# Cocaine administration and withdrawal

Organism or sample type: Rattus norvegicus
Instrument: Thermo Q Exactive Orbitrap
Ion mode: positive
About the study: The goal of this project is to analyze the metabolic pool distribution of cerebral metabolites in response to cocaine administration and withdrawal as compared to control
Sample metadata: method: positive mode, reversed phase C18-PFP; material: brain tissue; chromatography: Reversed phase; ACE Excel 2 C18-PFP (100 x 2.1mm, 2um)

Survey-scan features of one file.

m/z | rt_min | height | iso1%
215.9 | 0.97 | 4.6e4 | -
360.1 | 0.97 | 3.2e4 | -
311.9 | 0.97 | 4.4e4 | 29
177.2 | 0.97 | 3.3e4 | -
425.0 | 0.98 | 5.0e4 | 11
238.1 | 0.98 | 3.0e4 | -
242.7 | 0.99 | 6.1e4 | -
265.1 | 0.99 | 5.1e4 | 25
157.2 | 0.99 | 4.8e4 | -
285.9 | 0.99 | 4.6e4 | -
946.1 | 1.00 | 8.1e4 | 33
219.2 | 1.00 | 1.1e5 | 24
148.1 | 1.01 | 5.8e4 | -
487.6 | 1.01 | 3.1e4 | -
162.3 | 1.01 | 2.9e4 | -
225.0 | 1.02 | 5.3e4 | 24
103.3 | 1.02 | 5.2e4 | -
205.1 | 1.02 | 5.1e4 | -
926.8 | 1.02 | 5.0e4 | 57
882.0 | 1.02 | 4.5e4 | 47
117.2 | 1.02 | 4.1e4 | -
224.1 | 1.02 | 3.6e4 | -
228.0 | 1.03 | 4.2e4 | -
810.8 | 1.04 | 5.7e4 | 29
247.1 | 1.04 | 4.3e4 | -
454.2 | 1.04 | 4.2e4 | 24
648.7 | 1.04 | 3.3e4 | -
152.2 | 1.04 | 3.1e4 | -
641.5 | 1.04 | 3.0e4 | 55
845.3 | 1.05 | 8.1e4 | -
227.5 | 1.05 | 4.7e4 | -
167.1 | 1.05 | 9.8e4 | -
168.2 | 1.05 | 5.1e4 | -
242.1 | 1.05 | 3.1e4 | -
256.1 | 1.06 | 1.2e5 | 18
335.9 | 1.06 | 3.4e4 | -
252.2 | 1.06 | 2.8e4 | -
338.8 | 1.07 | 1.2e5 | 18
108.3 | 1.07 | 9.8e4 | -
203.2 | 1.07 | 8.7e4 | -
192.2 | 1.07 | 4.9e4 | -
204.2 | 1.07 | 4.4e4 | -
259.1 | 1.07 | 3.7e4 | -
229.9 | 1.07 | 3.4e4 | -
282.9 | 1.07 | 2.9e4 | -
246.2 | 1.07 | 2.9e4 | -
261.9 | 1.07 | 6.2e4 | 20
129.3 | 1.07 | 3.3e4 | -
186.1 | 1.08 | 1.1e5 | -
673.5 | 1.08 | 7.8e4 | -
260.9 | 1.08 | 5.8e4 | -
186.9 | 1.08 | 4.7e4 | -
371.1 | 1.08 | 4.1e4 | -
919.6 | 1.08 | 3.6e4 | -
202.0 | 1.08 | 3.4e4 | -
201.0 | 1.08 | 3.1e4 | -
521.2 | 1.08 | 3.0e4 | -
176.1 | 1.09 | 1.2e5 | -
840.2 | 1.09 | 1.0e5 | 47
352.9 | 1.09 | 8.6e4 | 32
503.3 | 1.09 | 5.3e4 | -
839.3 | 1.09 | 4.3e4 | -
671.4 | 1.09 | 3.6e4 | -
981.4 | 1.09 | 3.2e4 | -
981.0 | 1.09 | 5.8e4 | -
925.1 | 1.09 | 4.7e4 | 52
924.5 | 1.09 | 3.9e4 | -
916.4 | 1.09 | 3.8e4 | 58
320.8 | 1.09 | 3.4e4 | -
838.4 | 1.09 | 2.7e4 | -
656.6 | 1.10 | 9.6e4 | 31
327.9 | 1.10 | 5.0e4 | 14
908.7 | 1.10 | 3.2e4 | 78
656.2 | 1.10 | 1.0e5 | -
992.7 | 1.10 | 9.0e4 | -
107.2 | 1.10 | 6.6e4 | -
136.2 | 1.10 | 5.1e4 | -
824.3 | 1.10 | 4.5e4 | -
984.6 | 1.10 | 3.6e4 | 47
244.7 | 1.10 | 3.5e4 | -
932.0 | 1.10 | 3.3e4 | -
915.9 | 1.10 | 3.1e4 | -
301.8 | 1.11 | 1.1e5 | 29
485.4 | 1.11 | 8.6e4 | -
533.5 | 1.11 | 8.3e4 | -
701.3 | 1.11 | 6.1e4 | 30
196.1 | 1.11 | 4.8e4 | -
982.6 | 1.11 | 4.1e4 | -
365.6 | 1.11 | 3.9e4 | 31
655.3 | 1.11 | 3.7e4 | -
300.8 | 1.12 | 1.2e5 | -
298.7 | 1.12 | 8.4e4 | -
486.9 | 1.12 | 3.1e4 | -
983.2 | 1.12 | 3.0e4 | 87
316.9 | 1.13 | 1.2e5 | 26
990.2 | 1.13 | 8.9e4 | -
333.9 | 1.13 | 4.1e4 | 27
299.9 | 1.13 | 3.0e4 | -
250.1 | 1.13 | 9.1e4 | 25
261.2 | 1.13 | 8.7e4 | -
215.2 | 1.13 | 5.7e4 | -
296.6 | 1.13 | 4.6e4 | -
262.2 | 1.13 | 4.4e4 | 30
333.2 | 1.13 | 4.2e4 | -
454.1 | 1.13 | 3.3e4 | 35
497.6 | 1.13 | 3.0e4 | 50
415.7 | 1.14 | 9.4e4 | -
258.2 | 1.14 | 8.6e4 | -
224.1 | 1.14 | 6.5e4 | -
273.0 | 1.14 | 6.3e4 | -
284.5 | 1.14 | 3.4e4 | -
275.2 | 1.14 | 2.9e4 | -
285.8 | 1.14 | 2.8e4 | -
113.2 | 1.15 | 5.3e4 | -
194.2 | 1.15 | 3.9e4 | -
751.1 | 1.15 | 2.8e4 | -
194.9 | 1.15 | 7.0e4 | -
234.0 | 1.15 | 2.7e4 | -
88.2 | 1.16 | 5.7e4 | -
80.3 | 1.17 | 8.5e4 | -
168.2 | 1.18 | 5.6e4 | -
209.9 | 1.20 | 4.7e4 | -
678.0 | 1.20 | 3.1e4 | 45
603.6 | 1.20 | 3.0e4 | 39
286.3 | 1.21 | 2.8e4 | -
372.0 | 1.22 | 3.3e4 | -
238.0 | 1.22 | 3.1e4 | -
211.1 | 1.22 | 3.0e4 | -
675.8 | 1.22 | 5.8e4 | -
648.7 | 1.22 | 4.9e4 | -
685.1 | 1.22 | 3.3e4 | 33
756.2 | 1.23 | 1.0e5 | 35
649.2 | 1.23 | 7.9e4 | -
675.1 | 1.23 | 5.4e4 | -
258.2 | 1.23 | 5.3e4 | -
255.3 | 1.23 | 3.1e4 | -
346.1 | 1.24 | 1.2e5 | 18
667.3 | 1.24 | 6.9e4 | -
729.8 | 1.24 | 5.1e4 | -
765.5 | 1.24 | 3.3e4 | 72
144.3 | 1.24 | 3.2e4 | -
824.1 | 1.24 | 2.8e4 | -
740.1 | 1.25 | 9.3e4 | 11
837.2 | 1.25 | 7.3e4 | 43
810.8 | 1.25 | 6.4e4 | -
815.5 | 1.25 | 3.6e4 | 55
846.6 | 1.25 | 3.2e4 | 37
126.0 | 1.25 | 2.8e4 | -
896.7 | 1.25 | 1.1e5 | 32
823.8 | 1.25 | 1.0e5 | -
815.0 | 1.25 | 7.6e4 | 26
910.1 | 1.25 | 6.5e4 | 25
811.3 | 1.25 | 5.9e4 | -
891.9 | 1.25 | 5.2e4 | 54
847.1 | 1.25 | 3.0e4 | 39
977.6 | 1.26 | 1.1e5 | -
909.5 | 1.26 | 8.7e4 | -
976.9 | 1.26 | 7.5e4 | -
360.2 | 1.26 | 5.2e4 | -
269.2 | 1.26 | 3.5e4 | -
918.4 | 1.26 | 3.4e4 | 31
892.1 | 1.26 | 2.9e4 | -
896.1 | 1.27 | 1.0e5 | -
985.9 | 1.27 | 7.2e4 | -
304.2 | 1.27 | 4.8e4 | -
258.5 | 1.27 | 4.8e4 | -
985.1 | 1.27 | 4.6e4 | -
83.0 | 1.27 | 2.9e4 | -
391.1 | 1.28 | 1.1e5 | 26
281.9 | 1.28 | 8.2e4 | -
990.7 | 1.28 | 8.1e4 | -
478.2 | 1.28 | 5.1e4 | 20
240.5 | 1.28 | 6.1e4 | -
204.2 | 1.28 | 3.5e4 | -
177.2 | 1.28 | 3.1e4 | -
348.1 | 1.29 | 8.8e4 | -
442.1 | 1.29 | 8.5e4 | 22
376.2 | 1.29 | 7.7e4 | 19
161.2 | 1.29 | 3.8e4 | -
253.2 | 1.29 | 3.0e4 | -
369.8 | 1.29 | 2.7e4 | -
387.2 | 1.30 | 7.4e4 | 32
193.1 | 1.30 | 4.9e4 | -
298.1 | 1.30 | 4.0e4 | -
325.0 | 1.30 | 2.9e4 | -
148.1 | 1.30 | 6.6e4 | -
213.1 | 1.30 | 4.1e4 | -
352.8 | 1.30 | 3.9e4 | -
146.2 | 1.30 | 3.7e4 | -
157.2 | 1.31 | 5.4e4 | -
314.9 | 1.31 | 4.8e4 | -
222.1 | 1.32 | 1.2e5 | -
189.2 | 1.32 | 3.3e4 | -
428.7 | 1.32 | 1.1e5 | -
269.2 | 1.32 | 5.3e4 | 31
330.0 | 1.32 | 4.8e4 | -
749.4 | 1.32 | 3.2e4 | -
488.0 | 1.33 | 5.3e4 | -
261.9 | 1.33 | 4.0e4 | -
672.0 | 1.33 | 4.0e4 | -
367.0 | 1.33 | 3.3e4 | -
95.3 | 1.34 | 3.8e4 | -
402.2 | 1.34 | 3.0e4 | -
326.2 | 1.34 | 1.0e5 | 28
206.2 | 1.34 | 4.7e4 | -
268.1 | 1.34 | 4.1e4 | -
203.1 | 1.34 | 3.2e4 | -
544.0 | 1.34 | 2.8e4 | 39
278.1 | 1.35 | 6.2e4 | -
401.3 | 1.35 | 3.8e4 | -
361.1 | 1.36 | 9.6e4 | 34
400.0 | 1.36 | 6.8e4 | -
255.5 | 1.36 | 1.2e5 | -
510.1 | 1.36 | 6.4e4 | 22
348.9 | 1.36 | 6.0e4 | 26
387.1 | 1.36 | 5.5e4 | -
150.2 | 1.36 | 5.3e4 | -
314.3 | 1.36 | 3.8e4 | -
101.2 | 1.36 | 3.5e4 | -
325.0 | 1.36 | 2.9e4 | -
383.0 | 1.37 | 8.3e4 | 29
364.0 | 1.37 | 8.3e4 | -
180.2 | 1.37 | 8.3e4 | -
353.6 | 1.37 | 4.5e4 | -
382.0 | 1.37 | 2.8e4 | -
482.4 | 1.37 | 2.8e4 | 36
258.1 | 1.38 | 4.6e4 | -
226.2 | 1.38 | 4.2e4 | -
369.7 | 1.38 | 3.2e4 | -
485.9 | 1.38 | 6.0e4 | -
311.1 | 1.38 | 4.9e4 | -
218.1 | 1.38 | 3.4e4 | -
357.2 | 1.39 | 5.6e4 | 29
230.2 | 1.40 | 3.9e4 | -
221.1 | 1.40 | 3.8e4 | -
209.9 | 1.40 | 3.3e4 | -
259.2 | 1.40 | 6.8e4 | -
208.1 | 1.40 | 3.9e4 | -
339.3 | 1.41 | 4.5e4 | -
330.9 | 1.41 | 3.9e4 | -
200.0 | 1.41 | 3.4e4 | -
346.0 | 1.42 | 1.1e5 | 33
211.0 | 1.42 | 4.1e4 | -
312.6 | 1.43 | 1.1e5 | -
265.9 | 1.43 | 7.4e4 | -
300.0 | 1.43 | 7.0e4 | -
461.7 | 1.43 | 4.1e4 | -
275.3 | 1.43 | 3.7e4 | -
474.0 | 1.43 | 3.1e4 | 48
476.6 | 1.44 | 1.1e5 | 18
479.8 | 1.44 | 5.9e4 | 12
193.0 | 1.44 | 4.3e4 | -
317.1 | 1.44 | 3.3e4 | -
406.8 | 1.45 | 7.0e4 | 18
261.3 | 1.45 | 6.0e4 | -
700.0 | 1.45 | 5.6e4 | -
237.1 | 1.45 | 5.3e4 | -
577.8 | 1.45 | 4.4e4 | -
501.2 | 1.45 | 2.8e4 | 33
389.9 | 1.45 | 3.0e4 | -
105.2 | 1.46 | 8.2e4 | -
245.1 | 1.46 | 3.5e4 | -
235.2 | 1.46 | 3.4e4 | -
220.1 | 1.47 | 4.7e4 | -
151.1 | 1.47 | 3.7e4 | -
205.1 | 1.47 | 3.7e4 | -
191.2 | 1.47 | 2.8e4 | -
186.1 | 1.47 | 6.0e4 | -
329.7 | 1.47 | 3.1e4 | -
130.3 | 1.47 | 2.7e4 | -
176.2 | 1.48 | 7.2e4 | -
417.9 | 1.48 | 4.1e4 | -
566.5 | 1.48 | 3.2e4 | -
89.3 | 1.48 | 8.9e4 | -
804.5 | 1.48 | 8.4e4 | -
551.2 | 1.48 | 7.8e4 | -
138.2 | 1.48 | 5.8e4 | -
819.6 | 1.48 | 5.7e4 | -
431.1 | 1.48 | 5.4e4 | -
564.8 | 1.48 | 4.1e4 | -
414.5 | 1.48 | 3.5e4 | -
302.9 | 1.48 | 3.3e4 | -
698.9 | 1.49 | 7.1e4 | -
667.1 | 1.49 | 4.6e4 | -
561.7 | 1.50 | 1.1e5 | 16
664.9 | 1.50 | 3.0e4 | -
311.8 | 1.50 | 2.9e4 | -
322.8 | 1.51 | 6.2e4 | -
375.1 | 1.52 | 7.4e4 | -
379.9 | 1.52 | 7.3e4 | -
510.1 | 1.52 | 7.0e4 | -
257.2 | 1.52 | 5.6e4 | -
438.1 | 1.52 | 4.3e4 | -
219.2 | 1.52 | 2.8e4 | -
255.5 | 1.53 | 8.7e4 | -
124.3 | 1.53 | 8.3e4 | -
105.2 | 1.53 | 4.7e4 | -
146.2 | 1.53 | 4.3e4 | -
540.2 | 1.54 | 9.2e4 | 38
110.2 | 1.55 | 6.2e4 | -
140.2 | 1.55 | 4.0e4 | -
241.1 | 1.55 | 3.4e4 | -
220.0 | 1.55 | 6.0e4 | -
320.0 | 1.55 | 3.2e4 | 32
264.2 | 1.56 | 6.6e4 | -
271.2 | 1.56 | 5.6e4 | -
237.1 | 1.56 | 4.7e4 | -
202.0 | 1.56 | 4.4e4 | -
284.0 | 1.56 | 3.7e4 | -
98.0 | 1.56 | 3.3e4 | -
178.2 | 1.56 | 2.9e4 | -
318.2 | 1.56 | 2.9e4 | -
310.2 | 1.57 | 3.9e4 | -
364.0 | 1.57 | 3.6e4 | -
182.1 | 1.57 | 3.1e4 | -
243.4 | 1.57 | 6.8e4 | -
211.3 | 1.57 | 5.8e4 | -
189.1 | 1.57 | 3.9e4 | -
485.3 | 1.57 | 3.2e4 | -
190.2 | 1.58 | 3.6e4 | -
504.0 | 1.58 | 3.5e4 | 43
226.2 | 1.59 | 4.6e4 | -
467.0 | 1.59 | 2.8e4 | 33
152.2 | 1.60 | 4.8e4 | -
221.1 | 1.60 | 4.7e4 | -
228.0 | 1.61 | 5.3e4 | -
259.1 | 1.61 | 5.0e4 | -
393.1 | 1.61 | 3.0e4 | -
389.1 | 1.61 | 2.8e4 | -
339.2 | 1.62 | 5.5e4 | -
253.1 | 1.62 | 4.5e4 | -
239.1 | 1.62 | 3.1e4 | -
342.1 | 1.63 | 4.2e4 | -
311.1 | 1.63 | 3.3e4 | -
95.5 | 1.64 | 7.6e4 | -
264.1 | 1.64 | 5.1e4 | -
178.2 | 1.64 | 3.1e4 | -
168.2 | 1.64 | 9.6e4 | -
215.0 | 1.64 | 3.5e4 | -
144.2 | 1.65 | 4.9e4 | -
298.1 | 1.66 | 3.9e4 | -
179.1 | 1.66 | 6.1e4 | -
412.0 | 1.66 | 3.8e4 | -
319.3 | 1.67 | 3.3e4 | -
348.1 | 1.68 | 8.2e4 | 29
339.1 | 1.68 | 5.1e4 | -
563.8 | 1.68 | 4.0e4 | 23
423.3 | 1.69 | 7.7e4 | -
217.1 | 1.69 | 7.3e4 | -
259.0 | 1.69 | 5.8e4 | 22
460.2 | 1.69 | 2.8e4 | -
100.2 | 1.69 | 6.7e4 | -
414.0 | 1.69 | 3.8e4 | 29
145.2 | 1.70 | 9.1e4 | -
413.1 | 1.70 | 5.7e4 | -
101.2 | 1.70 | 2.8e4 | -
80.3 | 1.70 | 2.7e4 | -
150.1 | 1.71 | 9.8e4 | -
366.2 | 1.71 | 8.0e4 | 35
97.9 | 1.71 | 4.2e4 | -
243.3 | 1.71 | 1.1e5 | 28
192.2 | 1.71 | 3.1e4 | -
416.1 | 1.71 | 2.8e4 | -
485.4 | 1.71 | 2.8e4 | 45
505.7 | 1.72 | 3.1e4 | -
269.1 | 1.72 | 3.0e4 | -
292.3 | 1.73 | 3.2e4 | -
384.9 | 1.73 | 3.2e4 | 24
223.2 | 1.74 | 6.5e4 | -
519.9 | 1.74 | 3.1e4 | 18
249.1 | 1.74 | 9.6e4 | -
216.1 | 1.74 | 8.6e4 | -
300.9 | 1.74 | 7.6e4 | -
305.8 | 1.75 | 8.7e4 | -
346.1 | 1.75 | 6.3e4 | 36
195.1 | 1.76 | 8.9e4 | -
204.1 | 1.76 | 4.3e4 | -
250.1 | 1.76 | 1.1e5 | -
201.1 | 1.76 | 6.3e4 | -
184.1 | 1.76 | 4.8e4 | -
228.2 | 1.76 | 3.7e4 | -
458.0 | 1.78 | 4.8e4 | 26
194.2 | 1.78 | 4.1e4 | -
610.2 | 1.79 | 3.1e4 | 42
333.1 | 1.79 | 2.9e4 | -
185.2 | 1.80 | 7.6e4 | -
187.1 | 1.80 | 4.2e4 | -
251.2 | 1.81 | 1.0e5 | 21
384.8 | 1.81 | 6.2e4 | -
279.1 | 1.81 | 4.9e4 | -
385.5 | 1.81 | 2.8e4 | 26
239.1 | 1.81 | 8.0e4 | 17
257.1 | 1.81 | 7.5e4 | -
155.1 | 1.81 | 2.8e4 | -
218.1 | 1.82 | 4.1e4 | -
544.0 | 1.82 | 3.2e4 | -
128.3 | 1.83 | 7.5e4 | -
233.9 | 1.83 | 5.6e4 | -
341.9 | 1.83 | 3.7e4 | -
452.1 | 1.83 | 3.0e4 | 41
